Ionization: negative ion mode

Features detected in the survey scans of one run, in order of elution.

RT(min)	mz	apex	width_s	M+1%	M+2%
8.10	264.062	4.0e4	4	-	-
8.10	297.023	3.9e4	4	-	-
8.12	350.043	1.3e5	13	-	-
8.12	291.053	7.2e4	10	-	-
8.12	349.023	6.6e4	15	-	-
8.13	352.058	3.4e5	12	-	-
8.13	349.059	3.1e5	37	-	-
8.13	334.059	2.4e5	9	13	-
8.13	100.988	2.1e5	15	-	-
8.13	808.125	2.0e5	10	-	-
8.13	270.946	1.6e5	12	-	-
8.13	395.045	1.4e5	14	-	-
8.13	322.047	1.3e5	18	-	-
8.13	366.074	9.6e4	9	-	-
8.13	394.068	8.6e4	13	-	-
8.13	424.064	8.3e4	12	-	-
8.13	336.063	7.9e4	4	-	-
8.13	400.941	7.5e4	13	-	-
8.13	311.051	7.0e4	10	-	-
8.13	389.954	6.4e4	7	-	-
8.13	467.086	5.8e4	7	-	-
8.13	431.032	5.4e4	4	-	-
8.13	345.057	5.3e4	4	-	-
8.13	369.032	4.6e4	3	-	-
8.13	247.027	4.0e4	3	-	-
8.13	293.016	4.0e4	7	-	-
8.13	442.092	4.0e4	6	-	-
8.14	263.058	4.1e5	8	-	-
8.14	337.059	3.2e5	6	9	-
8.14	331.029	2.4e5	9	-	-
8.14	248.046	2.2e5	6	-	-
8.14	239.004	1.4e5	7	-	-
8.14	428.981	1.2e5	9	19	-
8.14	325.059	1.0e5	6	-	-
8.14	315.034	7.0e4	10	-	-
8.15	351.003	3.8e5	9	14	-
8.15	369.014	1.7e5	9	-	-
8.15	357.031	1.6e5	7	-	-
8.15	374.114	1.3e5	12	-	-
8.15	338.078	1.2e5	7	-	-
8.15	172.987	1.2e5	12	-	-
8.15	343.031	1.1e5	16	-	-
8.15	288.042	8.6e4	15	-	-
8.15	365.085	7.5e4	7	-	-
8.15	238.008	7.3e4	4	-	-
8.15	420.119	5.9e4	7	-	-
8.15	262.065	5.5e4	3	-	-
8.17	112.988	3.8e5	9	-	-
8.17	211.002	3.5e5	10	-	-
8.17	161.026	2.1e5	4	-	-
8.17	272.944	2.0e5	10	-	-
8.17	307.030	1.7e5	7	-	-
8.17	279.005	1.2e5	6	-	-
8.17	279.186	1.0e5	4	-	-
8.17	323.027	8.2e4	10	-	-
8.17	250.046	8.2e4	9	-	-
8.17	238.979	8.1e4	27	-	-
8.19	377.035	1.3e5	12	-	-
8.19	497.025	6.8e4	7	-	-
8.19	365.014	4.3e4	10	-	-
8.19	357.068	3.8e4	6	-	-
8.20	308.067	4.2e5	10	-	-
8.20	279.181	3.4e5	6	-	-
8.20	157.012	2.2e5	7	-	-
8.20	226.013	1.9e5	4	-	-
8.20	297.010	1.4e5	9	-	-
8.20	345.068	1.2e5	3	-	-
8.20	391.068	9.1e4	3	-	-
8.22	361.959	1.8e5	11	-	-
8.22	323.009	4.5e5	9	-	-
8.22	332.993	2.9e5	6	-	-
8.22	487.040	2.6e5	10	-	-
8.22	342.022	2.0e5	6	-	-
8.22	101.003	2.0e5	6	-	-
8.22	418.997	1.8e5	7	-	-
8.22	279.101	1.8e5	7	-	-
8.22	460.048	1.1e5	7	-	-
8.25	134.995	3.8e5	4	-	-
8.25	326.074	1.5e5	4	-	-
8.25	351.074	1.2e5	4	-	-
8.27	346.119	3.9e5	12	-	-
8.27	280.179	4.0e4	9	-	-
8.27	465.068	3.6e4	13	-	-
8.27	296.017	4.6e5	3	-	-
8.27	104.007	4.3e5	15	-	-
8.27	328.061	3.7e5	16	-	-
8.27	315.028	2.8e5	9	-	-
8.27	278.179	2.6e5	9	-	-
8.27	309.024	2.6e5	7	-	-
8.27	310.068	1.9e5	4	-	-
8.27	423.077	1.7e5	7	-	-
8.27	329.062	1.6e5	4	-	-
8.27	422.078	1.3e5	9	-	-
8.29	278.046	1.5e5	16	-	-
8.29	363.075	4.7e4	13	-	-
8.30	321.064	3.4e5	7	-	-
8.30	246.047	2.4e5	9	-	-
8.30	381.032	1.8e5	6	-	-
8.32	392.065	1.9e5	7	-	-
8.32	280.050	1.3e5	13	-	-
8.32	297.017	5.0e4	7	-	-
8.32	337.019	4.1e4	13	-	-
8.32	381.086	3.9e4	10	-	-
8.32	429.075	2.2e5	7	-	-
8.32	277.057	2.1e5	4	-	-
8.32	351.003	2.0e5	4	-	-
8.32	338.074	2.0e5	4	-	-
8.32	377.055	1.7e5	4	-	-
8.32	541.063	1.6e5	7	-	-
8.34	287.039	5.4e4	21	-	-
8.34	451.070	4.6e4	15	-	-
8.34	403.063	4.1e4	7	-	-
8.35	233.031	3.3e5	4	-	-
8.35	294.053	2.3e5	12	-	-
8.35	369.014	2.1e5	4	-	-
8.35	310.079	2.0e5	4	-	-
8.37	278.930	4.8e5	7	-	-
8.37	437.074	1.5e5	15	-	-
8.37	345.069	1.1e5	9	-	-
8.37	295.031	1.1e5	3	-	-
8.39	275.041	4.3e5	40	-	-
8.39	493.063	4.5e4	7	-	-
8.39	302.026	4.3e4	6	-	-
8.39	278.078	4.0e4	6	-	-
8.40	72.993	3.2e5	9	-	-
8.40	297.047	2.1e5	7	-	-
8.40	278.037	1.3e5	7	-	-
8.40	304.037	1.3e5	4	-	-
8.40	367.050	1.2e5	6	-	-
8.41	441.035	2.9e5	8	23	-
8.41	493.125	5.4e4	15	-	-
8.41	449.106	4.2e4	12	-	-
8.42	303.034	3.5e5	7	-	-
8.42	331.029	1.2e5	9	-	-
8.42	361.058	8.6e4	3	-	-
8.44	217.036	4.2e5	7	-	-
8.44	249.026	3.7e5	12	-	-
8.44	152.996	3.4e5	15	-	-
8.44	246.058	2.9e5	6	-	-
8.44	320.063	2.7e5	15	-	-
8.44	311.062	1.7e5	9	-	-
8.44	312.011	1.6e5	12	-	-
8.44	229.997	1.4e5	4	-	-
8.44	226.939	1.3e5	4	-	-
8.44	248.054	1.2e5	4	-	-
8.44	289.055	1.0e5	4	-	-
8.47	202.973	4.1e5	12	-	-
8.47	336.047	4.1e5	13	-	-
8.47	345.028	3.0e5	12	-	-
8.47	214.013	2.2e5	9	-	-
8.47	86.001	2.0e5	7	-	-
8.47	224.941	1.3e5	7	-	-
8.47	247.046	1.2e5	4	-	-
8.47	335.027	1.2e5	18	-	-
8.47	329.015	1.1e5	4	-	-
8.47	359.025	1.1e5	7	-	-
8.47	497.024	1.1e5	4	-	-
8.47	372.050	9.8e4	4	-	-
8.47	405.030	9.6e4	10	-	-
8.49	322.047	3.9e5	12	-	-
8.49	342.045	4.7e4	13	-	-
8.49	435.060	4.6e4	9	-	-
8.49	228.010	3.6e5	12	-	-
8.49	319.031	3.4e5	3	-	-
8.49	112.986	3.2e5	16	-	-
8.49	248.974	3.0e5	15	-	-
8.49	305.033	2.8e5	14	-	-
8.49	440.086	2.6e5	18	-	-
8.49	334.059	2.2e5	14	6	-
8.49	222.992	1.9e5	4	-	-
8.49	269.880	1.6e5	7	-	-
8.49	405.086	1.5e5	6	-	-
8.49	72.017	1.4e5	6	-	-
8.49	238.979	1.3e5	4	-	-
8.49	360.056	1.0e5	4	-	-
8.49	384.050	9.6e4	4	-	-
8.51	299.022	2.8e5	7	6	-
8.51	344.032	5.1e4	9	-	-
8.52	196.986	3.9e5	10	-	-
8.52	86.001	3.6e5	6	-	-
8.52	317.068	3.6e5	13	-	-
8.52	162.840	2.5e5	13	-	-
8.52	363.038	2.1e5	10	-	-
8.52	362.054	1.9e5	13	-	-
8.52	313.017	1.9e5	3	-	-
8.52	317.016	1.7e5	14	-	-
8.52	228.999	1.3e5	4	-	-
8.52	297.024	1.1e5	9	-	-
8.52	358.040	1.1e5	7	-	-
8.52	379.033	1.1e5	7	-	-
8.54	145.035	4.4e5	6	-	-
8.54	271.876	1.4e5	9	-	-
8.54	291.053	1.4e5	4	-	-
8.54	322.059	1.3e5	6	-	-
8.54	374.054	1.2e5	9	-	-
8.54	390.037	1.2e5	9	-	-
8.54	226.939	1.2e5	4	-	-
8.54	305.856	1.0e5	4	-	-
8.54	298.026	8.2e4	7	-	-
8.56	245.079	1.4e5	7	-	-
8.57	304.068	4.0e5	33	-	-
8.57	391.033	3.8e5	12	7	-
8.57	371.047	3.3e5	10	-	-
8.57	160.025	2.7e5	16	-	-
8.57	244.023	1.9e5	17	-	-
8.57	324.047	1.8e5	12	-	-
8.57	358.016	1.7e5	4	-	-
8.57	367.016	1.5e5	12	-	-
8.57	321.028	1.5e5	25	-	-
8.57	222.992	1.4e5	4	-	-
8.57	300.037	1.1e5	3	-	-
8.57	295.068	1.1e5	7	-	-
8.57	321.047	9.7e4	3	-	-
8.57	285.026	9.4e4	6	-	-
8.57	361.040	8.0e4	4	-	-
8.59	307.031	3.0e5	13	4	-
8.59	336.058	2.4e5	13	-	-
8.59	142.051	2.0e5	38	-	-
8.59	316.037	1.6e5	16	-	-
8.59	366.068	1.6e5	18	-	-
8.59	325.042	1.5e5	19	-	-
8.59	333.028	1.2e5	4	-	-
8.59	244.047	1.1e5	4	-	-
8.59	323.009	1.0e5	15	-	-
8.59	442.039	7.4e4	4	-	-
8.59	404.045	7.3e4	4	-	-
8.61	594.114	6.4e4	16	23	-
8.62	114.020	4.2e5	36	-	-
8.62	179.020	2.8e5	30	-	-
8.62	74.025	1.9e5	30	-	-
8.62	129.056	1.7e5	30	-	-
8.62	100.012	1.4e5	6	-	-
8.62	289.045	1.1e5	4	-	-
8.62	276.045	5.6e4	4	-	-
8.64	278.071	4.4e4	12	-	-
8.64	233.031	2.2e5	34	-	-
8.64	438.053	1.5e5	14	-	-
8.64	247.029	1.3e5	5	-	-
8.64	237.125	1.1e5	4	-	-
8.64	229.000	9.9e4	4	-	-
8.64	246.020	9.3e4	4	-	-
8.64	291.084	8.8e4	12	-	-
8.64	305.071	8.0e4	4	-	-
8.64	390.050	5.8e4	12	-	-
8.64	344.980	5.4e4	13	-	-
8.67	123.062	3.4e5	10	-	-
8.67	101.005	2.7e5	12	-	-
8.67	135.013	1.8e5	4	-	-
8.67	231.051	1.5e5	6	-	-
8.67	145.051	1.5e5	9	-	-
8.67	295.013	1.1e5	12	-	-
8.67	341.020	9.3e4	12	-	-
8.67	408.096	7.8e4	7	-	-
8.67	310.078	7.7e4	6	-	-
8.67	351.003	7.4e4	7	-	-
8.67	431.051	7.1e4	10	-	-
8.67	316.061	6.8e4	9	-	-
8.67	230.987	6.8e4	6	-	-
8.67	456.064	6.6e4	9	-	-
8.67	241.218	5.9e4	7	-	-
8.67	277.935	5.1e4	12	-	-
8.67	238.008	4.8e4	4	-	-
8.67	420.041	4.5e4	12	-	-
8.67	279.005	3.6e4	12	-	-
8.69	154.062	3.8e5	15	-	-
8.69	293.050	3.2e5	8	-	-
8.69	154.015	2.4e5	27	-	-
8.69	177.041	1.8e5	28	-	-
8.69	135.042	1.3e5	6	-	-
8.69	129.031	1.0e5	27	-	-
8.69	287.039	7.9e4	10	-	-
8.69	318.037	6.7e4	6	-	-
8.69	278.088	5.4e4	6	-	-
8.69	364.052	5.1e4	4	-	-
8.69	300.037	5.1e4	4	-	-
8.69	406.044	4.8e4	3	-	-
8.69	444.973	4.8e4	4	-	-
8.69	315.021	4.3e4	6	-	-
8.69	332.061	4.1e4	9	-	-
8.69	500.125	3.8e4	3	-	-
8.71	278.932	2.0e5	13	-	-
8.71	278.046	4.7e4	7	-	-
8.71	279.029	4.3e4	9	-	-
8.71	278.922	4.2e4	4	-	-
8.71	323.063	4.0e5	28	19	-
8.71	271.067	3.4e5	11	-	-
8.71	292.073	3.3e5	12	4	27
8.71	242.080	2.9e5	12	4	-
8.71	344.079	2.2e5	13	-	-
8.71	391.002	1.7e5	11	22	-
8.71	239.004	1.4e5	13	-	-
8.71	157.051	1.4e5	25	-	-
8.71	297.047	1.3e5	12	-	-
8.71	314.027	1.3e5	11	-	-
8.71	441.070	1.2e5	18	-	-
8.71	283.265	1.1e5	11	12	-
8.71	364.107	8.7e4	6	-	-
8.71	369.014	8.3e4	27	-	-
8.71	357.031	8.0e4	10	-	-
8.71	123.020	7.6e4	6	-	-
8.71	411.090	7.4e4	12	-	-
8.71	350.043	7.4e4	10	-	-
8.71	277.145	7.4e4	9	-	-
8.71	158.083	7.0e4	12	-	-
8.71	131.024	6.1e4	22	-	-
8.71	369.056	5.9e4	9	-	-
8.71	234.062	5.6e4	18	-	-
8.71	320.032	5.4e4	9	-	-
8.71	420.129	5.3e4	6	-	-
8.71	357.057	4.2e4	3	-	-
8.71	356.035	3.9e4	4	-	-
8.71	379.089	3.8e4	3	-	-
8.71	467.086	3.6e4	9	-	-
8.73	392.134	2.1e5	10	23	-
8.73	393.080	1.7e5	12	-	-
8.73	256.096	1.4e5	10	-	-
8.73	256.237	7.6e4	25	-	-
8.73	359.072	5.7e4	12	-	-
8.73	326.074	5.5e4	6	-	-
8.73	337.089	4.2e4	7	-	-
8.74	308.099	2.3e5	12	-	-
8.74	84.009	1.5e5	31	-	-
8.74	343.053	1.4e5	14	-	-
8.74	133.014	1.4e5	28	-	-
8.74	144.031	1.3e5	24	-	-
8.74	197.022	1.3e5	12	-	-
8.74	274.058	1.2e5	4	-	-
8.74	157.012	1.1e5	12	-	-
8.74	365.085	9.4e4	7	-	-
8.74	132.868	9.2e4	21	-	-
8.74	215.033	9.1e4	15	-	-
8.74	215.056	8.9e4	18	-	-
8.74	217.036	8.7e4	13	-	-
8.74	162.041	7.3e4	7	-	-
8.74	353.072	7.3e4	21	-	-
8.74	233.155	7.2e4	4	-	-
8.74	118.999	6.3e4	6	-	-
8.74	384.079	5.9e4	7	-	-
8.76	135.072	4.8e5	9	-	-
8.76	145.060	3.8e5	16	-	-
8.76	279.070	1.7e5	6	-	-
8.76	448.124	1.3e5	12	13	-
8.76	125.025	1.3e5	24	-	-
8.76	402.118	1.2e5	12	-	-
8.76	233.067	8.1e4	27	-	-
8.76	398.058	7.8e4	19	-	-
8.76	176.045	7.1e4	7	-	-
8.76	466.134	6.9e4	14	-	-
8.76	323.080	5.9e4	9	-	-
8.76	430.113	5.3e4	9	-	-
8.76	309.096	4.6e4	15	-	-
8.76	237.062	4.2e4	7	-	-
8.76	386.123	4.1e4	4	-	-
8.76	229.036	4.0e4	10	-	-
8.79	92.048	1.9e5	15	-	-
8.79	114.056	9.0e4	12	-	-
8.79	394.082	6.2e4	13	-	-
8.79	278.934	5.0e4	9	-	-
8.79	421.012	4.8e4	9	-	-
8.79	429.079	4.3e4	6	-	-
8.79	233.012	4.2e4	6	-	-
8.81	337.058	3.3e5	15	-	-
8.81	211.002	1.2e5	10	-	-
8.81	112.999	9.5e4	19	-	-
8.81	367.070	9.0e4	18	-	-
8.81	422.144	6.4e4	7	-	-
8.81	96.009	5.4e4	9	-	-
8.81	431.031	5.3e4	7	-	-
8.81	585.171	5.1e4	4	-	-
8.81	237.004	4.9e4	6	-	-
8.81	387.079	4.8e4	13	-	-
8.81	127.040	4.5e4	9	-	-
8.81	347.080	4.4e4	10	-	-
8.81	379.090	4.2e4	4	-	-
8.81	281.029	3.8e4	4	-	-
8.83	375.087	1.2e5	12	-	-
8.83	368.089	5.2e4	12	-	-
8.84	128.983	3.3e5	4	-	-
8.84	369.085	2.9e5	9	12	-
8.84	88.041	1.8e5	18	-	-
8.84	115.040	1.2e5	28	-	-
8.84	143.035	1.1e5	28	-	-
8.84	343.035	1.1e5	7	-	-
8.84	204.999	9.3e4	13	-	-
8.84	336.063	9.1e4	6	-	-
8.84	219.071	8.1e4	9	-	-
8.84	186.041	6.5e4	13	-	-
8.84	394.977	5.2e4	7	-	-
8.84	244.986	4.7e4	4	-	-
8.84	294.084	4.2e4	10	-	-
8.84	332.044	4.0e4	4	-	-
8.86	357.068	1.8e5	15	-	-
8.86	345.068	9.2e4	3	-	-
8.86	161.046	8.5e4	16	-	-
8.86	384.068	7.5e4	15	-	-
8.86	153.020	6.5e4	21	-	-
8.86	156.002	6.0e4	7	-	-
8.86	295.068	5.4e4	6	-	-
8.86	379.050	4.6e4	16	-	-
8.86	322.059	4.5e4	4	-	-
